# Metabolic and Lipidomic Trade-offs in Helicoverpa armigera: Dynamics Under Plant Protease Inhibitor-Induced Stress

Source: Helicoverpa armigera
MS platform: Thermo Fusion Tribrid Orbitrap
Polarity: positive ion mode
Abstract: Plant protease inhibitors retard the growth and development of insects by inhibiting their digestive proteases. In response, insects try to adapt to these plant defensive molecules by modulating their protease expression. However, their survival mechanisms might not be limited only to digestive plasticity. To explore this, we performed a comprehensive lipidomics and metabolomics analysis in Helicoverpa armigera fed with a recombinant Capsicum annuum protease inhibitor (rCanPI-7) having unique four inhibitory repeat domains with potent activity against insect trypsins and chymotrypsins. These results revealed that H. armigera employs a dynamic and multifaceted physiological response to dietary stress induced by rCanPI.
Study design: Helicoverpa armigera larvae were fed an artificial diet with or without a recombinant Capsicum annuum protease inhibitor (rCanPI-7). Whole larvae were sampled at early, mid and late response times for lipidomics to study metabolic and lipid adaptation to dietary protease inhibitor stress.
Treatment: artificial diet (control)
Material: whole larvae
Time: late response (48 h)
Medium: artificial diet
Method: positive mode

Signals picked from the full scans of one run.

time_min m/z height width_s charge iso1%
11.27 795.576 1.8e6 21 2 81
11.27 596.525 1.3e6 22 - -
11.30 784.543 7.4e6 22 1 56
11.30 730.538 6.0e6 15 1 41
11.30 784.531 2.9e6 21 1 49
11.30 700.528 1.8e6 15 1 53
11.30 1174.357 1.4e6 15 2 145
11.30 809.590 1.1e6 10 - -
11.33 806.567 2.2e7 24 - -
11.33 784.552 9.2e6 15 1 45
11.33 1185.348 1.4e6 14 1 96
11.33 784.519 1.3e6 10 - -
11.33 793.558 1.0e6 19 2 104
11.35 807.069 1.9e6 15 - -
11.35 728.548 1.1e6 7 - -
11.41 612.592 1.4e6 10 1 39
11.44 718.538 9.2e7 10 1 44
11.44 746.569 2.2e7 10 1 44
11.44 807.570 1.2e7 24 1 22
11.44 810.601 1.0e7 17 1 47
11.44 740.521 4.3e6 10 1 47
11.44 582.509 3.4e6 14 1 39
11.44 750.544 1.9e6 10 1 40
11.44 768.554 1.2e6 27 - -
11.44 702.543 1.1e6 12 1 58
11.44 556.530 1.1e6 10 1 38
11.47 747.601 2.2e7 12 1 49
11.47 717.590 1.0e7 17 1 45
11.47 802.598 7.0e6 10 1 58
11.50 726.543 1.9e7 19 1 45
11.50 689.559 1.4e7 14 1 38
11.50 538.519 1.0e7 12 1 40
11.50 520.509 5.2e6 12 1 36
11.50 560.501 1.3e6 8 1 49
11.53 562.519 6.7e6 14 1 38
11.53 759.599 6.3e6 17 1 56
11.53 752.559 5.2e6 14 1 46
11.53 608.525 4.9e6 21 1 46
11.53 751.572 3.2e6 17 1 30
11.53 728.603 2.4e6 14 - -
